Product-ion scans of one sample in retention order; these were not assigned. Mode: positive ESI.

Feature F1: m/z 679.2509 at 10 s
[
322.057   58
337.103   502
338.101   149
339.094   58
365.139   1000
366.137   235
398.850   64
550.793   56
622.035   80
644.721   58
]

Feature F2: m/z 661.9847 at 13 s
[
163.057   40
260.900   40
274.874   47
290.843   34
342.850   42
504.999   52
648.641   37
659.926   79
659.987   1000
661.983   241
]

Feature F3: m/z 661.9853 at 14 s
[
146.179   65
186.086   52
353.087   109
365.105   56
417.034   56
482.052   70
505.690   60
527.139   58
659.981   1000
661.989   92
]

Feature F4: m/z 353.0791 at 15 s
[
148.057   72
235.079   62
263.009   56
264.077   212
272.070   196
274.088   71
295.881   59
345.116   58
347.151   56
353.079   1000
]

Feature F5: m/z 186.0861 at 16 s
[
114.062   74
117.069   62
128.020   69
143.955   69
158.103   79
161.967   57
163.934   76
181.944   88
181.993   60
186.088   1000
]

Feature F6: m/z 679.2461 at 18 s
[
226.052   74
317.064   66
337.110   493
338.108   173
365.138   1000
366.135   303
367.139   70
472.528   62
498.137   60
504.066   60
]

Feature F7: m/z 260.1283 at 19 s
[
171.145   54
176.989   43
189.926   43
200.098   45
215.108   45
221.781   48
231.058   65
242.113   132
244.118   91
260.125   1000
]

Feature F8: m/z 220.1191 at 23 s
[
90.966   85
105.023   77
125.062   71
128.958   74
135.072   85
148.056   168
160.992   71
185.061   65
218.113   68
220.121   1000
]

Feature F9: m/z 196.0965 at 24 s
[
83.043   81
90.050   91
96.042   74
101.054   84
143.999   81
144.970   98
164.985   88
175.019   111
180.045   108
196.097   1000
]

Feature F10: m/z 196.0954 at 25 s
[
96.039   129
101.055   46
105.027   36
162.924   41
169.129   36
178.090   46
179.002   41
179.053   52
184.118   72
196.095   1000
]

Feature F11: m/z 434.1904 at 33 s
[
169.095   100
171.038   62
215.086   62
274.136   73
382.018   66
385.012   64
389.071   66
400.445   62
416.178   80
434.189   1000
]

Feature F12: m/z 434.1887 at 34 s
[
84.078   76
172.147   86
233.077   106
289.197   73
347.746   96
358.103   79
371.210   76
376.442   96
416.186   83
434.186   1000
]

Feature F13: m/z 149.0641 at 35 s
[
102.969   232
105.032   1000
111.020   212
118.009   343
]

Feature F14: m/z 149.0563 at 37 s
[
87.113   41
89.933   21
105.030   107
118.966   48
124.025   35
130.087   26
135.012   22
149.058   1000
]

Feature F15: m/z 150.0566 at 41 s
[
105.026   1000
106.035   137
122.017   368
136.948   205
148.113   179
]

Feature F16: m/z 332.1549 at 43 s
[
89.054   51
105.032   103
149.056   1000
150.060   138
265.029   54
271.939   37
276.046   40
288.148   44
300.267   45
311.085   45
]

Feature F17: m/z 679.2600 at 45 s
[
261.106   48
337.107   467
338.107   70
365.136   1000
366.089   38
366.142   205
367.140   48
407.017   36
520.960   61
550.102   41
]

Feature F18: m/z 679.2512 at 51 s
[
337.104   609
338.113   214
339.111   102
340.965   59
365.133   1000
366.138   495
444.751   59
593.085   57
622.028   91
634.081   68
]

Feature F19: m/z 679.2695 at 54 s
[
295.013   39
337.105   635
338.104   94
365.136   1000
366.137   163
421.430   38
501.044   38
574.811   43
588.873   43
608.145   41
]

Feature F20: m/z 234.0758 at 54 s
[
105.030   533
125.943   533
149.052   511
178.045   555
187.091   533
191.961   422
201.043   911
212.931   667
216.926   489
234.074   1000
]

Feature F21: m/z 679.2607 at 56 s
[
337.104   598
338.106   136
364.167   57
365.135   1000
366.141   278
367.144   55
474.955   57
486.999   83
492.948   67
536.541   77
]

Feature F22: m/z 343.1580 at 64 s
[
105.030   296
130.047   82
163.038   54
163.075   1000
164.083   214
165.082   54
177.008   79
245.224   68
328.963   56
343.154   56
]

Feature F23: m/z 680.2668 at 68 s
[
337.108   394
338.114   221
365.137   1000
366.144   195
389.085   56
440.820   56
541.438   60
594.512   58
617.033   58
657.893   70
]

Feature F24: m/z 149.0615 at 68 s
[
105.027   147
106.030   54
130.005   27
132.005   20
149.058   1000
]

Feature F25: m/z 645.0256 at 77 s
[
164.076   211
285.169   275
286.027   266
315.122   321
334.100   495
337.107   1000
493.788   229
519.776   239
599.386   266
641.492   275
]

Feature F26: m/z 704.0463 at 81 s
[
309.119   109
365.128   106
391.071   76
488.593   76
529.472   89
547.930   79
554.187   79
563.808   96
644.016   1000
645.019   449
]

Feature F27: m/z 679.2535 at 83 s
[
337.107   476
338.113   174
365.139   1000
366.143   266
367.127   47
450.694   61
451.999   49
519.387   49
549.314   52
564.628   67
]

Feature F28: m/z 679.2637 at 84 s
[
283.017   124
290.997   84
337.105   1000
338.113   177
365.136   882
366.139   310
441.442   99
456.521   81
622.037   71
632.567   84
]

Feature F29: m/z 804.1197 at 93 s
[
83.018   34
183.098   1000
184.102   219
185.038   32
394.118   35
413.168   39
499.012   30
613.495   38
644.013   127
647.910   39
]

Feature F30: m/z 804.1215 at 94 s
[
181.082   94
183.099   1000
184.099   122
185.106   47
389.044   51
457.504   57
622.039   76
644.009   210
695.781   47
731.356   45
]

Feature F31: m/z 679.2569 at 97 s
[
337.104   537
338.101   96
339.120   71
365.137   1000
366.133   140
368.142   58
453.537   51
531.673   49
557.549   47
622.033   111
]

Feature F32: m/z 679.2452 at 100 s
[
337.103   474
338.112   152
365.134   1000
366.143   306
402.854   43
579.030   47
579.401   51
616.169   60
616.739   45
622.041   64
]

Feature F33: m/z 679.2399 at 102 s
[
335.099   50
337.103   527
338.109   128
365.138   1000
366.146   182
391.062   58
478.776   50
534.041   62
586.957   48
622.021   50
]

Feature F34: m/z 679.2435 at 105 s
[
165.969   30
337.103   412
338.110   88
365.137   1000
366.135   119
399.450   36
521.794   46
557.941   43
558.919   38
604.020   38
]

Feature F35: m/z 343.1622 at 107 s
[
105.031   113
130.968   49
163.074   1000
164.075   143
209.027   47
224.991   58
250.947   40
267.195   64
271.086   43
341.311   47
]

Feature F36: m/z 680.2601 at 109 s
[
83.017   40
337.109   491
338.110   199
365.139   1000
366.022   60
366.145   199
473.447   42
488.079   43
607.027   50
619.908   45
]

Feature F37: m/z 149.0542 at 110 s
[
105.031   1000
106.020   121
121.009   163
131.997   192
]

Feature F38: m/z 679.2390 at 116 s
[
337.104   678
337.261   59
338.105   300
355.825   42
365.138   1000
366.144   285
417.230   53
511.420   55
520.009   44
526.004   46
]

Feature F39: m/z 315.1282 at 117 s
[
105.030   126
149.057   1000
150.061   136
]

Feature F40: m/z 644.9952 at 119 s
[
149.058   1000
176.084   270
249.046   365
282.083   353
337.111   294
365.171   270
402.049   270
407.062   306
446.547   306
622.027   377
]

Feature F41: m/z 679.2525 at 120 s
[
308.039   64
337.104   916
365.136   1000
366.140   188
379.125   58
467.987   60
492.478   74
505.021   58
587.084   66
607.746   62
]

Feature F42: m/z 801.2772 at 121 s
[
179.030   117
204.084   171
280.085   197
298.091   115
340.108   122
400.123   1000
401.130   164
621.210   988
622.216   432
623.214   110
]

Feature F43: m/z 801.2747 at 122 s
[
204.086   242
238.068   120
340.104   114
400.123   486
401.124   111
418.141   212
621.215   1000
622.216   196
623.226   114
644.030   196
]

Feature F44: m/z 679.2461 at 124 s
[
337.110   417
338.112   131
365.135   1000
365.669   43
366.144   176
388.898   50
524.516   41
599.161   36
608.456   35
623.044   36
]

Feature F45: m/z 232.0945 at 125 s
[
105.030   460
120.980   414
164.946   448
165.103   368
171.067   299
176.067   368
178.053   333
181.954   299
207.974   333
232.097   1000
]

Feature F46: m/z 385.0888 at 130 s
[
206.122   91
229.058   101
241.051   95
292.847   91
293.159   107
313.139   98
324.104   101
363.113   101
383.274   114
385.090   1000
]

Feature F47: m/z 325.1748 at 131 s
[
195.088   47
207.112   391
209.130   65
212.991   47
278.106   60
285.286   47
303.056   60
313.166   48
323.193   96
325.176   1000
]

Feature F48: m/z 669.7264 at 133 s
[
182.049   204
239.074   192
353.079   198
358.115   1000
400.122   888
401.127   217
418.139   160
579.210   217
621.209   220
622.030   534
]

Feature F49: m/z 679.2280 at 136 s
[
337.105   705
338.109   76
365.137   1000
366.138   246
367.154   58
403.076   43
472.768   47
579.989   43
612.360   44
679.224   48
]

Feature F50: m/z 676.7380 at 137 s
[
204.088   67
238.071   50
337.105   568
338.110   50
361.180   39
365.135   1000
366.138   162
401.122   59
479.016   40
518.696   56
]

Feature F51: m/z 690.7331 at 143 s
[
178.051   98
192.069   85
238.070   113
298.092   90
340.099   117
400.123   1000
401.130   250
418.139   117
621.209   227
622.222   97
]

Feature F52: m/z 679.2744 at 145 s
[
127.028   38
204.084   52
337.106   381
338.107   90
350.123   50
365.053   47
365.137   1000
366.142   358
400.134   52
410.973   38
]

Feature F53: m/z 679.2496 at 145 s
[
271.121   42
337.105   384
338.107   130
363.189   37
365.138   1000
366.144   167
367.147   50
451.200   41
468.072   44
568.696   54
]

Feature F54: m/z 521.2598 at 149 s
[
101.013   40
211.058   43
309.166   43
365.139   43
371.109   74
408.044   43
422.707   41
448.018   47
504.173   49
521.254   1000
]

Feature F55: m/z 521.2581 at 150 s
[
199.066   50
247.058   48
321.028   54
337.103   101
366.152   50
415.332   50
450.187   62
467.863   52
471.201   56
521.257   1000
]

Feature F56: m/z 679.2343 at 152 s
[
333.012   42
337.106   534
338.111   112
365.135   1000
366.141   278
407.061   40
450.868   40
599.934   42
604.084   41
676.217   52
]

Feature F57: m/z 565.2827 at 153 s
[
224.025   71
249.065   77
249.144   73
271.130   77
337.106   150
366.058   73
508.661   82
527.163   267
538.083   80
565.280   1000
]

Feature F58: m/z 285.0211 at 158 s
[
96.045   68
108.040   100
123.044   65
130.014   81
156.010   1000
179.077   78
257.075   87
264.917   81
283.151   150
285.024   549
]

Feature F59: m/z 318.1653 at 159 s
[
132.074   82
149.058   427
150.064   524
181.066   122
267.110   174
273.099   82
275.030   88
305.085   88
307.068   82
318.164   1000
]

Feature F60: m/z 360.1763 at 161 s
[
105.034   355
163.074   1000
164.067   368
168.025   329
177.117   487
179.074   447
189.938   395
268.041   553
310.963   434
322.182   447
]

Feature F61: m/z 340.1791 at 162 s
[
163.075   135
179.120   35
292.054   33
337.101   34
338.111   1000
340.178   423
]

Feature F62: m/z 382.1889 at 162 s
[
105.029   24
116.068   28
209.115   26
220.041   23
238.050   31
238.945   22
334.096   21
361.028   22
380.179   23
382.190   1000
]

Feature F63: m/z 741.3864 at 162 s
[
97.026   24
177.119   28
217.105   25
547.251   32
572.352   26
637.197   33
663.183   25
683.106   29
693.668   25
741.386   1000
]

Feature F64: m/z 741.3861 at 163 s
[
199.113   62
380.842   71
475.893   58
488.720   69
529.112   58
544.558   62
564.123   60
581.162   60
615.095   60
741.387   1000
]

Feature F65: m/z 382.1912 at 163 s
[
116.069   55
122.057   72
205.074   68
249.153   79
270.119   57
284.081   55
323.162   70
359.998   63
380.237   72
382.189   1000
]

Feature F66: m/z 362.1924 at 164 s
[
105.032   52
163.003   47
163.075   121
181.052   52
188.103   53
210.084   47
271.058   61
335.052   50
360.196   188
362.192   1000
]

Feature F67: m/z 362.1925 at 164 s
[
133.085   114
151.112   149
163.074   196
171.101   121
177.111   107
183.082   117
256.074   125
273.132   110
360.180   246
362.189   1000
]

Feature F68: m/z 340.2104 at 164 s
[
112.041   33
163.073   246
199.121   38
237.112   39
257.125   37
290.989   35
292.117   36
311.152   41
336.042   45
338.110   1000
]

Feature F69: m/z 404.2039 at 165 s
[
99.039   49
133.085   55
143.070   41
163.075   51
180.114   43
304.086   69
393.720   53
401.704   46
402.189   56
404.203   1000
]

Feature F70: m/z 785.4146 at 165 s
[
227.061   112
373.080   87
403.146   118
433.048   90
575.103   90
579.675   87
596.196   154
596.234   115
783.223   120
785.415   1000
]

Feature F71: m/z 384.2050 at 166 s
[
80.050   30
188.098   34
267.146   33
287.800   30
291.056   30
373.702   43
374.230   34
382.174   50
382.201   35
384.206   1000
]

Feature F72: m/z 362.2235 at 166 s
[
87.041   606
89.052   939
105.027   576
133.090   561
146.102   591
163.069   1000
247.071   409
250.083   394
334.200   379
339.011   439
]

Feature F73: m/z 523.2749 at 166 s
[
89.057   290
127.029   114
334.101   145
337.096   179
459.482   138
492.563   138
520.267   114
520.749   166
521.107   131
523.272   1000
]

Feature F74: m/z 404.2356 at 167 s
[
83.041   562
89.059   491
177.108   895
192.134   509
270.117   509
286.162   631
299.105   684
307.178   1000
366.652   509
397.655   509
]

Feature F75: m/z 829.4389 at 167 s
[
464.224   90
474.791   93
485.241   103
553.142   105
629.403   95
630.510   103
630.614   87
716.137   90
753.099   121
829.432   1000
]

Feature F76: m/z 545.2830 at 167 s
[
133.083   72
233.080   58
337.103   224
459.250   60
486.113   45
490.268   69
526.305   48
542.273   198
542.785   84
545.289   1000
]

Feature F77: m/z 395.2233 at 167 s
[
89.055   964
133.082   567
144.075   993
166.088   376
188.101   433
221.136   404
257.104   305
272.129   1000
337.104   312
373.969   354
]

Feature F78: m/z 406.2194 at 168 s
[
166.094   49
219.064   40
315.162   41
350.370   40
360.096   44
386.201   40
390.063   45
403.709   52
404.208   65
406.219   1000
]

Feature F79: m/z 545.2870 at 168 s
[
89.054   78
188.103   84
211.087   89
233.077   91
316.186   87
337.105   517
338.115   98
542.189   91
542.280   89
545.289   1000
]

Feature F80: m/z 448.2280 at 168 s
[
89.057   41
144.069   77
163.111   45
252.132   38
272.058   43
291.172   64
445.220   51
445.734   49
446.179   42
448.229   1000
]

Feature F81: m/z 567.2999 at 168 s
[
173.077   41
177.113   48
338.105   39
387.097   42
556.312   42
564.245   46
564.290   152
564.789   86
565.294   84
567.299   1000
]

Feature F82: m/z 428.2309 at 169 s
[
89.053   95
163.099   50
199.125   54
241.129   53
386.425   53
417.747   73
425.223   49
425.721   108
426.209   132
428.232   1000
]

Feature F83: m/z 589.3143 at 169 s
[
133.085   40
254.142   33
393.207   40
499.262   36
578.324   87
578.837   49
586.062   56
586.299   175
586.802   101
589.312   1000
]

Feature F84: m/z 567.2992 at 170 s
[
89.058   254
133.083   262
195.125   118
331.177   168
337.108   147
373.075   124
405.154   145
564.268   174
564.791   265
567.299   1000
]

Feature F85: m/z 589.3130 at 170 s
[
89.058   83
133.084   115
360.212   26
578.320   64
578.824   60
586.048   34
586.304   196
586.806   133
587.305   61
589.313   1000
]

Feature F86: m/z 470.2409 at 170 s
[
137.055   104
144.078   94
272.098   65
305.160   99
345.144   70
375.213   65
398.101   68
422.154   75
467.235   162
470.241   1000
]

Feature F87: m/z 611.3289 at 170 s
[
89.054   84
133.081   51
525.288   47
600.843   29
601.330   51
608.316   174
608.820   139
609.279   25
609.315   49
611.325   1000
]

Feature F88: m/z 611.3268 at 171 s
[
177.108   37
365.139   31
600.340   61
600.844   60
601.330   31
608.320   218
608.819   96
609.312   67
609.824   29
611.327   1000
]

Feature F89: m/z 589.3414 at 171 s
[
89.058   756
133.083   1000
177.113   512
195.119   630
221.142   677
283.172   535
331.175   543
337.106   575
586.301   976
586.795   402
]

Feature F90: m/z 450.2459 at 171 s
[
86.091   70
166.088   106
277.103   64
337.101   86
362.141   60
399.020   66
425.727   66
447.739   72
448.244   68
450.244   1000
]

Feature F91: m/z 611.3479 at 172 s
[
87.041   466
89.057   733
90.058   307
133.083   739
173.069   341
177.113   403
287.142   358
608.318   1000
608.823   591
609.299   437
]

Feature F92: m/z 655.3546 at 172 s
[
89.055   79
138.063   62
177.110   62
283.179   81
337.107   1000
338.109   681
339.107   135
652.344   124
652.850   224
655.350   850
]

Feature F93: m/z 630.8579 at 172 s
[
89.052   206
133.084   702
217.104   220
221.137   193
261.137   211
305.158   344
337.098   289
622.350   546
622.849   1000
627.144   193
]

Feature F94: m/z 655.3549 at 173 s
[
89.056   38
133.084   48
337.105   376
338.107   397
339.110   58
644.353   74
652.341   178
652.845   176
653.347   95
655.350   1000
]

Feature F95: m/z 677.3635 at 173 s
[
89.057   73
133.084   108
337.106   509
338.116   51
365.137   1000
366.139   220
367.139   73
674.368   95
674.845   81
677.367   965
]

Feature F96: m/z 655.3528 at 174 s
[
133.083   65
221.136   44
337.104   416
338.108   429
339.112   58
644.873   69
652.344   255
652.843   147
653.340   110
655.349   1000
]

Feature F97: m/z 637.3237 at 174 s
[
89.054   154
337.099   91
343.165   162
344.171   575
469.263   142
512.242   121
633.337   121
633.839   345
634.342   119
637.322   1000
]

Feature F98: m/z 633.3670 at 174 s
[
89.056   1000
133.084   583
177.107   656
331.169   251
337.102   226
344.173   268
345.173   192
426.241   306
630.325   438
630.820   281
]

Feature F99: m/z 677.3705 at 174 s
[
177.108   45
337.104   172
365.135   388
366.141   113
666.382   84
666.873   47
674.352   151
674.864   84
675.370   41
677.361   1000
]

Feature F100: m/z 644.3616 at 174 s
[
87.038   676
331.176   632
337.100   559
365.128   573
403.158   559
481.253   706
569.094   603
600.329   559
602.031   588
641.009   1000
]

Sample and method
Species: Homo sapiens
MS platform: maXis
Sample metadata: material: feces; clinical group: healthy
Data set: DrugMetabolism
Keywords: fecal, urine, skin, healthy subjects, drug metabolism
